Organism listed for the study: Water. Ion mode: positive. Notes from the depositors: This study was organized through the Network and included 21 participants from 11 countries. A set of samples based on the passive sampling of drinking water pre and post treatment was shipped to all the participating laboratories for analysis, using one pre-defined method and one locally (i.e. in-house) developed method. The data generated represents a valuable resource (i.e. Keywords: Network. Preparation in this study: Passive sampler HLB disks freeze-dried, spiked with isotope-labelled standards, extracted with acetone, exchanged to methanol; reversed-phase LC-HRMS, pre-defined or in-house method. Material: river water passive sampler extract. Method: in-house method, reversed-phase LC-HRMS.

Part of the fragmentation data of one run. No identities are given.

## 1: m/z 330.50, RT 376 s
                 mz  Relative intensity
---------------------------------------
            75.0255               10000
           117.0731                2778
           117.0685                2622
           286.2133                2588
           286.2181                1869
           286.2253                1729
           117.0777                1315
           286.2086                1290
           197.0968                1001
            76.0258                 860
           193.0856                 860
            76.0209                 761
           145.1023                 711
           175.1143                 711
           242.2323                 711
           273.1506                 711
           286.2396                 711
           149.0899                 571
           159.1130                 571
           159.1236                 571
           166.0840                 571
           171.1187                 571

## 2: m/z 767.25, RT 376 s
                 mz  Relative intensity
---------------------------------------
           338.0520               10000
           340.0440                5854
           446.0448                4800
           444.0541                4102
           391.0500                4033
           336.0554                3821
           393.0497                3760
           448.0519                3237
           501.0569                2622
           499.0604                2524
           285.0500                2358
           497.0489                2260
           342.0420                2236
           395.0433                2236
           446.0746                2191
           499.0446                2146
           287.0396                1964
           389.0555                1964
           283.0531                1570

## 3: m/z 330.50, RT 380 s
                 mz  Relative intensity
---------------------------------------
            75.0243               10000
           286.2182                2827
           117.0731                2166
           286.2134                1998
           286.2301                1907
           117.0777                1648
           286.2063                1005
            76.0258                 891
           328.2690                 891
           286.2015                 701
           131.0857                 597
           145.1024                 597
           147.0800                 597
           287.2285                 597
           286.2397                 500
            77.0203                 494
           133.0991                 494
           161.0941                 494
           167.0798                 494
           169.1006                 494
           171.1150                 494
           242.2390                 494

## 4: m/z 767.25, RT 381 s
                 mz  Relative intensity
---------------------------------------
           338.0521               10000
           340.0468                6968
           336.0529                6006
           446.0450                5601
           444.0661                5112
           393.0499                4714
           391.0558                4573
           444.0424                4241
           448.0461                3669
           501.0572                3518
           499.0605                3232
           497.0554                3003
           342.0499                2861
           285.0501                2812
           442.0621                2529
           283.0508                2462
           395.0378                2319

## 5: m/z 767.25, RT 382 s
                 mz  Relative intensity
---------------------------------------
           338.0522               10000
           340.0468                6562
           446.0509                6274
           444.0602                5381
           336.0504                4741
           391.0474                3997
           393.0415                3669
           285.0454                3647
           448.0490                3521
           342.0447                3271
           497.0584                3108
           499.0541                3052
           497.0427                2988
           287.0422                2959
           395.0490                2505
           283.0509                2462
           501.0507                2122
           389.0667                2086

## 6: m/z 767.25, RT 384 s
                 mz  Relative intensity
---------------------------------------
           338.0471               10000
           340.0470                6333
           444.0515                5454
           336.0532                5083
           391.0533                5044
           446.0512                4924
           393.0446                3811
           448.0523                3308
           342.0450                2908
           499.0482                2625
           285.0480                2607
           501.0448                2443
           395.0325                2200
           497.0619                2065
           287.0471                1901
           389.0614                1658

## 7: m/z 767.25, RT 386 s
                 mz  Relative intensity
---------------------------------------
           338.0521               10000
           340.0468                6895
           446.0569                5518
           336.0504                5391
           444.0632                4841
           391.0614                4648
           393.0527                4136
           448.0491                3594
           501.0572                3533
           448.0372                3408
           499.0606                3318
           285.0406                3103
           395.0491                2983
           342.0473                2881
           497.0491                2612
           442.0532                2457
           283.0485                2435
           389.0556                2205

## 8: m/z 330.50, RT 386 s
                 mz  Relative intensity
---------------------------------------
            75.0244               10000
           117.0716                2573
           286.2230                2517
           286.2183                2278
           286.2135                1887
           117.0747                1541
           286.2063                1519
           328.2639                1251
            76.0221                 998
           287.2118                 875
           287.2142                 875
           117.0793                 774
            76.0246                 752
           328.2716                 752
            76.0271                 622
            81.0706                 622
           137.0581                 622
           159.1166                 622
           242.2368                 622
           107.0856                 499
           121.0671                 499
           128.0640                 499

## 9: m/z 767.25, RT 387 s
                 mz  Relative intensity
---------------------------------------
           338.0547               10000
           340.0442                6709
           393.0527                5532
           446.0629                5049
           444.0632                4583
           336.0530                4180
           391.0558                4163
           285.0454                3564
           342.0421                3354
           287.0445                2988
           499.0606                2764
           497.0554                2747
           499.0449                2732
           389.0612                2686
           442.0651                2576
           448.0551                2483
           283.0485                2311
           501.0509                2054

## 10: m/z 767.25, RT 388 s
                 mz  Relative intensity
---------------------------------------
           338.0495               10000
           336.0503                8931
           340.0493                8442
           446.0539                6587
           391.0585                6470
           393.0498                6299
           444.0572                5605
           499.0574                4812
           342.0395                4128
           448.0461                3762
           395.0490                3352
           501.0571                3279
           285.0453                3245
           497.0679                3235
           497.0364                3220
           442.0591                2769
           287.0421                2302
           389.0472                2168
           283.0485                2161

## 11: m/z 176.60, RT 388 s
                 mz  Relative intensity
---------------------------------------
           149.0229               10000
            72.9365                7563
           149.0177                6406
            91.0518                4475
            91.0545                3796
            75.0256                3708
            77.0365                3201
            89.9408                2710
            71.9305                2551
           119.0518                2544
           119.0456                2410
            71.9281                2312
            89.9368                2274
            96.9591                2103
            67.0527                1846
           117.9340                1710
            96.9632                1655
            65.0376                1619
            79.0551                1619
            80.0502                1588
           119.0549                1306
            98.9596                1270

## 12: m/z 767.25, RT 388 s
                 mz  Relative intensity
---------------------------------------
           338.0496               10000
           340.0468                8008
           444.0484                6108
           446.0599                5273
           499.0512                5200
           336.0556                4998
           444.0633                4639
           391.0530                4578
           448.0522                3801
           501.0541                3774
           393.0555                3687
           497.0648                3281
           342.0369                2925
           389.0557                2896
           395.0379                2416
           283.0486                2389
           564.3593                2155
           442.0592                2031

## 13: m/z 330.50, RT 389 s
                 mz  Relative intensity
---------------------------------------
            75.0244               10000
            75.0280                6655
           286.2206                2418
           117.0716                2043
           286.2134                1923
           286.2158                1923
           328.2740                 996
           117.0777                 916
           171.0744                 795
           328.2638                 795
            76.0259                 696
           159.1148                 696
           183.1141                 696
            76.0234                 599
            91.0505                 599
           133.0959                 599
           143.0875                 599
           157.1018                 599
           173.0950                 599
           242.2302                 599
           286.2397                 501
            77.0216                 495

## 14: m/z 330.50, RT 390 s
                 mz  Relative intensity
---------------------------------------
            75.0244               10000
           117.0701                2307
            75.0317                2128
           286.2135                1913
           286.2206                1913
           286.2087                1677
           286.2254                1553
           117.0762                1455
           286.2302                1317
           117.0671                1199
           328.2613                 956
           117.0793                 603
            76.0259                 596
            76.0296                 596
           169.0988                 596
           242.2280                 596
           286.2349                 596
           328.2741                 596
           328.2766                 596
            76.0234                 492
            77.0204                 478
           119.0826                 478

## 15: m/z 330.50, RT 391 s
                 mz  Relative intensity
---------------------------------------
            75.0243               10000
            75.0268                7920
           286.2158                3022
           286.2229                2720
           117.0731                2563
           286.2086                1680
           117.0670                1204
           286.2325                1204
            76.0270                1047
           328.2638                1047
           328.2587                 900
           242.2367                 745
           286.2396                 745
           287.2165                 745
           328.2715                 745
           328.2740                 745
            74.0392                 606
            76.0233                 598
           129.0715                 598
           165.0694                 598
           171.1168                 598
           189.0924                 598

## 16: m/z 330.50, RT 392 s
                 mz  Relative intensity
---------------------------------------
            75.0243               10000
            75.0304                2390
           286.2159                1993
           286.2254                1981
           117.0701                1685
           117.0670                1263
           117.0747                1151
           286.2015                1032
           328.2690                 919
           286.2063                 825
           328.2614                 718
           328.2767                 617
           117.0808                 522
            76.0234                 510
            76.0246                 510
            76.0295                 510
           157.1000                 510
           187.1173                 510
           231.1057                 510
           242.2368                 510
           271.1380                 510
           287.2166                 510

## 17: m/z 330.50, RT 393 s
                 mz  Relative intensity
---------------------------------------
            75.0232               10000
            75.0256                9688
           117.0716                2844
           286.2206                2144
           286.2158                2062
           117.0686                2002
           117.0762                1908
           286.2110                1849
           286.2253                1320
           117.0655                1272
           328.2715                1119
           286.2325                1036
           157.1000                 813
           328.2664                 713
           287.2141                 612
           287.2189                 612
           287.2213                 612
           286.2373                 524
            76.0246                 507
            76.0271                 507
           242.2258                 507
           328.2868                 507

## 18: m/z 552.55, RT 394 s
                 mz  Relative intensity
---------------------------------------
           195.0605               10000
           397.2050                8940
           502.2987                8608
           502.2924                8516
           397.2163                7422
           502.2829                7422
           195.0684                7393
           502.3050                6909
           397.2219                6333
           133.0861                6274
           397.1966                5303
           165.0930                5244
           174.0892                5244
           502.2734                4758
           365.1786                4697
           466.2761                4697
           503.2950                4697
           502.3113                4272
           135.0787                4182
           137.0614                4182
           189.0886                4182
           448.2043                4182

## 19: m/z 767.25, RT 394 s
                 mz  Relative intensity
---------------------------------------
           338.0547               10000
           340.0493                9185
           444.0542                6650
           446.0449                5898
           391.0529                5347
           393.0498                5039
           342.0421                4761
           336.0529                4526
           285.0453                3965
           499.0668                3867
           499.0447                3533
           448.0580                3513
           497.0647                3486
           501.0571                3198
           395.0518                3008
           283.0556                2673
           442.0561                2520
           389.0555                2512
           450.0397                2357
           287.0397                2340

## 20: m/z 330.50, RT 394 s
                 mz  Relative intensity
---------------------------------------
            75.0244               10000
           286.2206                2751
           117.0717                2537
           117.0732                2537
           117.0778                1644
           117.0686                1522
           286.2326                1501
           328.2588                1237
           286.2374                 865
           287.2333                 865
            76.0222                 743
            76.0247                 743
           149.0211                 743
           157.1001                 743
           287.2238                 743
           328.2664                 743
           328.2690                 743
           328.2716                 743
           286.2039                 629
            77.0241                 615
            93.0697                 615
           149.0952                 615

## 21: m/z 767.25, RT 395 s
                 mz  Relative intensity
---------------------------------------
           338.0547               10000
           340.0494                5781
           336.0582                4858
           446.0509                4563
           446.0659                4014
           444.0632                4004
           499.0543                4004
           391.0586                3955
           144.1017                3562
           393.0415                3062
           497.0585                2769
           501.0603                2415
           501.0382                2405
           287.0421                2374
           395.0463                2374
           448.0551                2374
           342.0369                2198
           285.0430                1864
           609.2727                1864

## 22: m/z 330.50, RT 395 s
                 mz  Relative intensity
---------------------------------------
            75.0244               10000
            75.0268                9360
           117.0732                3171
           286.2230                2683
           286.2182                2456
           286.2301                2208
           286.2134                1912
           117.0762                1481
           286.2063                1449
           286.2349                1000
           287.2166                 981
           328.2715                 981
           117.0793                 785
           328.2639                 766
           199.1099                 658
           117.0655                 563
           118.0719                 563
            76.0234                 544
           135.0820                 544
           185.1353                 544
           211.1141                 544
           214.0839                 544

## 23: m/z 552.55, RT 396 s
                 mz  Relative intensity
---------------------------------------
           397.2049               10000
           397.2133                9546
           195.0623                9424
           195.0663                7847
           502.2986                6274
           397.1965                5786
           174.0928                5757
            89.0586                5244
           195.0722                5244
           133.0844                4697
           174.0891                4697
           502.2827                4697
           397.2246                4272
           135.0802                4182
           163.0765                4182
           247.1392                4182
           467.2267                4182
           471.2171                4182
           502.2891                4182
           502.3080                4182
           145.1023                3667
           153.0879                3667

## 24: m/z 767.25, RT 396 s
                 mz  Relative intensity
---------------------------------------
           340.0440               10000
           338.0519                9189
           446.0507                6592
           336.0502                5332
           391.0500                5024
           444.0600                4927
           393.0553                4158
           448.0489                3960
           342.0445                3638
           497.0677                3491
           285.0452                3474
           499.0667                3367
           499.0540                2773
           442.0619                2739
           395.0377                2294
           501.0633                2046
           501.0506                2037
           283.0483                1997

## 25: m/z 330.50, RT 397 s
                 mz  Relative intensity
---------------------------------------
            75.0243               10000
           286.2180                2986
           286.2228                2871
           117.0715                2479
           117.0746                2378
           286.2133                2207
           286.2300                1113
           286.2085                 993
           328.2713                 980
            76.0258                 873
            77.0227                 765
           242.2323                 765
           287.2212                 765
           328.2637                 658
           328.2662                 658
           286.2395                 550
           242.2366                 544
           328.2560                 544
            76.0282                 436
            76.0294                 436
           107.0913                 436
           118.0748                 436

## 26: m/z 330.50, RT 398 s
                 mz  Relative intensity
---------------------------------------
            75.0255               10000
           117.0715                3508
           286.2228                2485
           286.2180                2357
           286.2108                1764
           286.2061                1293
           286.2323                1293
            76.0269                1057
           242.2300                 815
           287.2283                 815
           149.0244                 700
           328.2611                 700
           328.2790                 700
            76.0294                 579
           157.1034                 579
           159.1182                 579
           187.1114                 579
           328.2688                 579
           328.2713                 579
           117.0638                 478
           117.0654                 478
            76.0233                 465

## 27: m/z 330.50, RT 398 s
                 mz  Relative intensity
---------------------------------------
            75.0242               10000
           117.0730                2240
           286.2180                2212
           286.2251                2212
            75.0193                2166
           117.0699                2137
           286.2132                1805
           286.2084                1605
           117.0760                1417
           286.1989                1000
           286.2371                 994
           287.2235                 886
           328.2610                 789
           328.2738                 692
            76.0220                 594
            76.0232                 594
            76.0245                 594
            76.0257                 594
            76.0281                 594
           149.0209                 594
           159.1199                 594
           213.1333                 594

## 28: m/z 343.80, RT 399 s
                 mz  Relative intensity
---------------------------------------
            75.0242               10000
           286.2180                6680
           286.2227                6455
           286.2108                5205
           117.0730                4238
           286.2323                3196
           286.2061                3154
           117.0775                2206
           287.2283                2134
           287.2163                1959
           287.2211                1783
           117.0668                1475
           286.1941                1093
            91.0529                1072
           157.1033                1072
           159.1146                1072
           242.2300                1072
           287.2402                1072
           342.2453                1072
           286.2394                 938
           123.0804                 887
           137.0975                 887

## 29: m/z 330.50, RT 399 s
                 mz  Relative intensity
---------------------------------------
            75.0230               10000
            75.0255                9824
           286.2180                3240
           117.0715                2783
           286.2251                2468
           117.0745                1902
           286.2084                1464
            76.0257                1148
           242.2256                 859
           286.1989                 776
           328.2585                 765
            76.0233                 671
           328.2636                 671
           117.0806                 599
            76.0294                 577
            77.0202                 577
           149.0244                 577
           161.0957                 577
           328.2712                 577
           286.2371                 488
           133.0990                 477
           133.1022                 477

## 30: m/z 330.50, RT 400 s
                 mz  Relative intensity
---------------------------------------
            75.0255               10000
            75.0231                7812
           286.2157                2247
           117.0700                1970
           286.2253                1857
           117.0761                1625
           117.0731                1543
           286.2324                1203
           117.0792                 903
            76.0282                 704
           328.2612                 626
           149.0227                 472
           242.2323                 472
           287.2164                 472
           287.2236                 472
           287.2260                 472
           287.2308                 472
            76.0258                 427
            93.0682                 390
           107.0826                 390
           143.0891                 390
           328.2765                 390

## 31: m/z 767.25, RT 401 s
                 mz  Relative intensity
---------------------------------------
           338.0546               10000
           340.0466                9819
           158.1163                8955
           336.0528                5835
           444.0571                5645
           391.0472                5581
           446.0508                5107
           499.0541                4663
           393.0553                4282
           448.0400                4060
           285.0524                3892
           342.0446                3723
           448.0549                3713
           497.0552                3301
           590.3871                3145
           501.0475                2954
           748.4602                2773
           395.0489                2754
           389.0499                2554

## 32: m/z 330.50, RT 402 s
                 mz  Relative intensity
---------------------------------------
            75.0244               10000
           117.0732                2006
           286.2158                1783
           286.2182                1783
           286.2230                1609
           117.0762                1119
           286.2039                1017
           287.2189                 751
            76.0259                 668
            76.0271                 668
           149.0211                 668
           328.2664                 668
           145.0990                 586
           287.2141                 586
           117.0808                 523
           117.0640                 514
            76.0234                 504
           286.2373                 504
           324.2232                 504
           133.1008                 417
           143.0842                 417
           157.1001                 417

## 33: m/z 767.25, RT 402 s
                 mz  Relative intensity
---------------------------------------
           158.1183               10000
           338.0494                4382
           446.0538                4197
           748.4832                3806
           590.3973                3467
           444.0571                3303
           748.4677                2898
           340.0519                2720
           448.0519                2549
           391.0529                2435
           393.0526                2273
           501.0570                2273
           499.0509                2257
           336.0503                2135
           497.0677                2126
           749.4907                2111
           591.3641                1818
           342.0472                1704
           186.2193                1680
           608.3989                1680

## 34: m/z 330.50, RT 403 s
                 mz  Relative intensity
---------------------------------------
            75.0244               10000
           286.2182                2467
           117.0701                2223
           117.0747                1973
           286.2230                1843
           286.2301                1583
           328.2639                 864
            76.0234                 689
           328.2690                 689
            76.0284                 604
           242.2324                 604
           328.2792                 604
           286.2015                 529
           183.1180                 519
           227.1473                 519
           242.2258                 519
           242.2280                 519
           242.2390                 519
           243.1421                 519
           328.2562                 519
           117.0640                 450
            77.0291                 430

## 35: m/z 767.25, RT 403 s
                 mz  Relative intensity
---------------------------------------
           338.0495               10000
           340.0519                9019
           158.1147                4839
           336.0478                4761
           336.0581                4646
           285.0406                4102
           446.0568                4009
           393.0554                3831
           391.0529                3586
           444.0542                3579
           499.0541                3528
           446.0449                3472
           448.0490                3035
           342.0342                2771
           283.0508                2734
           497.0552                2491
           389.0667                2347
           590.3768                2119
           748.4987                1990
           442.0531                1854

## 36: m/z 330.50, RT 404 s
                 mz  Relative intensity
---------------------------------------
            75.0244               10000
           117.0717                2373
           117.0747                1940
           286.2182                1915
           286.2302                1729
           117.0686                1487
           117.0778                1236
           286.2111                1039
           287.2214                 679
           328.2690                 679
            76.0259                 596
           328.2613                 596
           328.2766                 596
           286.2373                 517
           159.1202                 512
           242.2237                 512
           287.2285                 512
           328.2818                 512
            76.0222                 424
            77.0217                 424
           121.0982                 424
           143.0808                 424

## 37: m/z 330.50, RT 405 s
                 mz  Relative intensity
---------------------------------------
            75.0244               10000
           286.2159                3237
           286.2230                3225
           117.0748                2810
           117.0717                2698
           117.0686                2113
           328.2639                1346
           286.2350                1274
            76.0259                1008
           242.2303                1008
           328.2767                1008
            76.0235                 787
           118.0735                 787
           287.2262                 787
           328.2690                 787
           328.2715                 787
            77.0229                 676
           135.0821                 676
           242.2390                 676
            71.0861                 559
            76.0198                 559
           105.0649                 559

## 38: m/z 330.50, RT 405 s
                 mz  Relative intensity
---------------------------------------
            75.0242               10000
           286.2228                2418
           286.2299                2412
           117.0699                2249
           286.2132                1987
           117.0760                1835
           117.0669                1603
            76.0294                 980
           328.2713                 980
            76.0232                 878
            76.0257                 781
           117.0638                 612
           286.2371                 606
            77.0264                 589
           242.2300                 589
           287.2235                 589
           328.2585                 589
           328.2636                 589
           328.2790                 589
           199.1097                 487
           287.2283                 487
           287.2307                 487

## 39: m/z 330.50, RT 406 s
                 mz  Relative intensity
---------------------------------------
            75.0267               10000
            75.0242                9712
           286.2252                2307
           117.0745                2262
           117.0715                2250
           286.2181                2113
           286.2085                1801
           286.2395                1085
           328.2714                 983
           328.2612                 881
           328.2663                 881
           328.2867                 881
           328.2765                 784
            77.0227                 591
           328.2560                 591
            76.0232                 489
            76.0245                 489
            76.0269                 489
           118.0717                 489
           119.0855                 489
           121.0654                 489
           133.0974                 489

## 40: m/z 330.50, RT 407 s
                 mz  Relative intensity
---------------------------------------
            75.0254               10000
           117.0714                2502
           286.2179                2211
           117.0684                1354
           286.2274                1144
            76.0232                 849
           286.2346                 804
           328.2635                 710
           286.2036                 662
           242.2321                 647
           287.2210                 647
           328.2686                 647
            76.0269                 516
           242.2277                 516
           287.2138                 456
           149.0226                 453
           328.2763                 453
           133.0989                 389
           242.2365                 389
           287.2282                 389
            77.0227                 322
           105.0719                 322

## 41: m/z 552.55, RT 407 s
                 mz  Relative intensity
---------------------------------------
           515.2405               10000
           516.2464                3684
           497.2247                1859
           497.2530                1265
           517.2564                 978
           397.2131                 875
           517.2436                 875
           498.2285                 784
           195.0602                 725
           517.2725                 681
           186.2209                 528
           163.0746                 431
           187.1132                 431
           431.2125                 431
           448.1979                 431
           441.1961                 383
           503.2566                 383

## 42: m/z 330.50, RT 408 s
                 mz  Relative intensity
---------------------------------------
            75.0255               10000
           286.2180                2756
           286.2133                2462
           117.0715                2251
           286.2276                1998
           117.0746                1725
           286.2061                1175
            76.0233                 927
           242.2301                 716
            76.0258                 641
            77.0240                 571
           328.2662                 571
           328.2713                 571
           287.2212                 500
           328.2586                 500
           161.0904                 430
           287.2307                 430
           286.2395                 372
            76.0295                 356
            95.0476                 356
           121.0623                 356
           145.1023                 356

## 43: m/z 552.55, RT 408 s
                 mz  Relative intensity
---------------------------------------
           515.2440               10000
           516.2434                2927
           497.2375                1484
           498.2382                 589
           517.2470                 528
           397.2105                 286
           499.2368                 273
           195.0663                 255
           305.1659                 249
           276.1356                 243
           515.2824                 234
           531.2339                 147
           174.0910                 134
           211.0750                 134

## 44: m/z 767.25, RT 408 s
                 mz  Relative intensity
---------------------------------------
           338.0519               10000
           340.0466                7354
           336.0502                4482
           444.0599                4373
           446.0626                4341
           391.0500                3823
           393.0441                3643
           448.0608                3186
           285.0476                2964
           499.0571                2947
           497.0677                2625
           501.0569                2527
           342.0393                2418
           287.0443                1890
           283.0507                1879
           389.0582                1819
           395.0432                1808

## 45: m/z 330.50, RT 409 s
                 mz  Relative intensity
---------------------------------------
            75.0268               10000
            75.0244                9111
           286.2181                2372
           117.0701                2340
           286.2134                2212
           117.0732                2017
           286.2277                1494
           286.2062                 944
           286.2014                 935
            76.0296                 917
           117.0777                 895
           328.2612                 767
           328.2638                 767
           328.2740                 767
           242.2368                 687
           287.2261                 687
           328.2689                 612
           171.1150                 536
           199.1119                 536
           286.2372                 470
            76.0222                 461
            77.0204                 461

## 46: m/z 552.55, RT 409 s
                 mz  Relative intensity
---------------------------------------
           515.2408               10000
           516.2467                3618
           497.2375                1533
           498.2351                 648
           517.2503                 617
           531.2470                 314
           276.1334                 310
           195.0684                 243
           305.1734                 215
           397.2106                 182
           211.0752                 178
           499.2337                 158
           277.1375                 157
           497.2659                 150
           515.2089                 135
           499.2526                 127
           532.2455                 125
           289.1345                 115
           518.2549                 115
            89.0601                 105
           193.0602                 105

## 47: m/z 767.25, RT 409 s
                 mz  Relative intensity
---------------------------------------
           338.0494               10000
           340.0467                9854
           446.0567                5977
           336.0555                5791
           444.0571                5303
           391.0584                4944
           393.0497                3982
           393.0609                3730
           342.0498                3657
           448.0489                3445
           287.0444                3347
           285.0477                3193
           497.0677                2810
           283.0508                2771
           501.0506                2703
           499.0698                2605
           395.0377                2227
           389.0610                2213
           499.0446                2153

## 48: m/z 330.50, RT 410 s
                 mz  Relative intensity
---------------------------------------
            75.0255               10000
           286.2228                2937
           117.0730                2539
           286.2133                2163
           117.0685                1910
           286.2085                1282
           328.2688                1002
           328.2637                 919
           286.2348                 861
            76.0257                 837
           286.2395                 600
            76.0233                 585
           143.0874                 585
           242.2367                 585
           287.2188                 585
           287.2236                 585
           287.2260                 585
            77.0215                 503
           157.1017                 503
           187.1114                 503
           287.2092                 503
           328.2560                 503

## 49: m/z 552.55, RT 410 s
                 mz  Relative intensity
---------------------------------------
           515.2441               10000
           516.2467                2795
           497.2344                1219
           498.2383                 388
           517.2599                 363
           517.2471                 358
           531.2373                 336
           516.2820                 235
           515.2089                 181
           195.0643                 150
           276.1333                 145
           305.1709                 144
           499.2274                 144
           276.1426                 136
           532.2424                 128
           397.2077                 107

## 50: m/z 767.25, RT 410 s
                 mz  Relative intensity
---------------------------------------
           340.0492               10000
           338.0519                8989
           336.0476                5435
           446.0508                4827
           393.0525                3823
           342.0393                3503
           444.0541                3418
           391.0612                3381
           391.0472                3340
           285.0476                3140
           448.0459                2915
           499.0572                2786
           283.0507                2544
           393.0693                2301
           501.0507                2275
           515.2345                2111
           497.0615                1981
           395.0433                1956
           287.0563                1937

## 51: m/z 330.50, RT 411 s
                 mz  Relative intensity
---------------------------------------
            75.0232               10000
            75.0256                8877
           286.2158                2581
           117.0732                2227
           117.0686                2057
           286.2086                1609
           286.2301                1475
           328.2689                1053
           117.0777                1027
           328.2612                 826
           287.2165                 753
            76.0234                 674
            76.0259                 674
           287.2213                 674
           286.2372                 544
           145.0990                 526
           163.1090                 526
           242.2346                 526
            76.0209                 452
            76.0283                 452
           119.0841                 452
           119.0872                 452

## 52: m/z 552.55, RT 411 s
                 mz  Relative intensity
---------------------------------------
           515.2440               10000
           516.2466                2742
           497.2281                1300
           517.2471                 562
           498.2414                 496
           531.2372                 407
           515.2792                 331
           532.2423                 235
           276.1357                 199
           195.0644                 191
           473.1941                 171
           397.2218                 159
           305.1709                 149
           397.1909                 138
           186.2231                 130
           186.2173                 129
           497.2722                 122
           174.0930                 116
           518.2452                 116

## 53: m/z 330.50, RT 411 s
                 mz  Relative intensity
---------------------------------------
            75.0244               10000
           117.0717                2480
           286.2231                1735
           286.2159                1663
           286.2278                1605
           286.2112                1469
           286.2064                 954
           328.2716                 806
            76.0272                 684
            76.0235                 623
           328.2588                 623
            77.0217                 558
           328.2793                 558
           117.0641                 518
           242.2325                 497
           117.0793                 389
           286.2398                 389
           118.0735                 374
           145.1025                 374
           287.2238                 374
           287.2358                 374
            81.0707                 310

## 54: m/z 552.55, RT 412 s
                 mz  Relative intensity
---------------------------------------
           515.2475               10000
           516.2469                3015
           497.2315                1442
           531.2343                 629
           517.2505                 573
           498.2322                 551
           186.2194                 473
           532.2426                 412
           195.0645                 367
           397.2136                 350
           531.2050                 328
           276.1358                 235
           498.2101                 219
           305.1736                 214

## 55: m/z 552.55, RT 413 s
                 mz  Relative intensity
---------------------------------------
           515.2476               10000
           516.2534                3484
           497.2379                2274
           531.2441                1252
           195.0627                1231
           397.2109                 938
           498.2512                 938
           517.2410                 938
            89.0576                 796
           186.2214                 796
           397.1996                 796
           215.1028                 724
           123.0824                 649
           145.0992                 649
           149.0954                 649
           177.0443                 649
           207.1064                 649
           395.1866                 649
           498.2228                 649

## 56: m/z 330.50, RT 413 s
                 mz  Relative intensity
---------------------------------------
            75.0231               10000
            75.0256                9546
           286.2183                2727
           117.0701                2295
           117.0732                2010
           117.0762                1934
           286.2112                1816
           328.2716                1140
           328.2665                1053
           286.2326                 982
           328.2589                 967
            76.0271                 880
            76.0246                 789
           286.2040                 707
           287.2238                 703
            77.0204                 616
           242.2325                 616
           242.2369                 616
           145.0990                 529
           157.0965                 529
           242.2237                 529
           328.2768                 529

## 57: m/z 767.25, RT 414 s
                 mz  Relative intensity
---------------------------------------
           338.0522               10000
           340.0469                7261
           336.0531                5591
           446.0511                5342
           444.0574                5151
           391.0531                4973
           393.0500                4182
           389.0558                4094
           448.0552                3635
           342.0422                3511
           448.0433                3303
           497.0587                3293
           499.0576                2854
           285.0454                2827
           395.0436                2666
           287.0446                2478
           501.0542                2352
           499.0733                2334

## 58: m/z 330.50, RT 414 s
                 mz  Relative intensity
---------------------------------------
            75.0244               10000
           117.0747                2610
           117.0686                2076
           286.2159                1956
           286.2230                1941
           286.2302                1277
           287.2238                 833
            76.0222                 746
           117.0793                 693
            76.0258                 665
            77.0216                 665
           328.2639                 583
           328.2716                 583
           149.0280                 501
           117.0640                 438
           286.2015                 424
           286.2397                 424
            91.0518                 414
            98.9848                 414
           109.0990                 414
           118.0703                 414
           133.0975                 414

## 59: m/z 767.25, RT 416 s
                 mz  Relative intensity
---------------------------------------
           338.0546               10000
           340.0467                7495
           444.0601                4761
           336.0529                4509
           446.0538                4045
           391.0529                3406
           393.0497                3406
           448.0460                3191
           499.0446                3081
           389.0638                2993
           499.0604                2825
           285.0429                2805
           342.0472                2695
           497.0678                2310
           501.0570                2236
           395.0405                2128
           395.0517                2034
           283.0508                2007
           499.0730                1965
           287.0420                1924

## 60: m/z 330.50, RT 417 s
                 mz  Relative intensity
---------------------------------------
            75.0243               10000
            75.0267                8442
           117.0700                3108
           286.2181                2590
           286.2229                2042
           286.2301                1700
           286.2348                1066
           328.2587                1041
            76.0245                 956
           328.2689                 956
           149.0245                 870
           117.0792                 729
            77.0227                 694
           328.2638                 694
           328.2740                 694
           124.9986                 609
           242.2301                 609
           287.2237                 609
            76.0282                 523
            76.0295                 523
           118.0718                 523
           242.2236                 523

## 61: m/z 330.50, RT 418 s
                 mz  Relative intensity
---------------------------------------
            75.0243               10000
            75.0280                8130
           286.2206                2654
           117.0731                2433
           286.2158                2286
           117.0762                2152
           286.2253                2092
           117.0670                1931
           286.2301                1241
           328.2715                1116
           287.2237                 933
            76.0246                 836
           328.2587                 836
           286.2063                 760
            76.0271                 745
            77.0216                 745
           242.2236                 745
           287.2165                 745
           328.2638                 745
           286.1991                 572
           149.0211                 561
           147.0800                 464

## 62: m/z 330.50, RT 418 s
                 mz  Relative intensity
---------------------------------------
            75.0243               10000
            75.0267                9966
           286.2229                2157
           117.0715                2043
           286.2181                2008
           117.0685                1688
            77.0215                 873
           117.0654                 702
            76.0270                 674
           287.2236                 674
            76.0246                 605
           287.2188                 605
           328.2688                 605
           328.2612                 538
           328.2637                 538
           157.1070                 472
           242.2323                 472
           149.0262                 406
           242.2257                 406
           242.2279                 406
           328.2561                 406
           328.2816                 406

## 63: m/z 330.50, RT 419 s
                 mz  Relative intensity
---------------------------------------
            75.0243               10000
            75.0255               10000
           286.2204                2710
           117.0730                2639
           286.2157                2379
           286.2085                1525
           328.2662                1140
           287.2236                1012
            76.0270                 821
           328.2739                 759
           328.2790                 759
            77.0203                 696
           328.2586                 696
           328.2611                 696
           242.2279                 634
           242.2301                 634
           287.2283                 568
           118.0748                 443
           159.1129                 443
           159.1165                 443
            76.0233                 381
           157.1034                 381
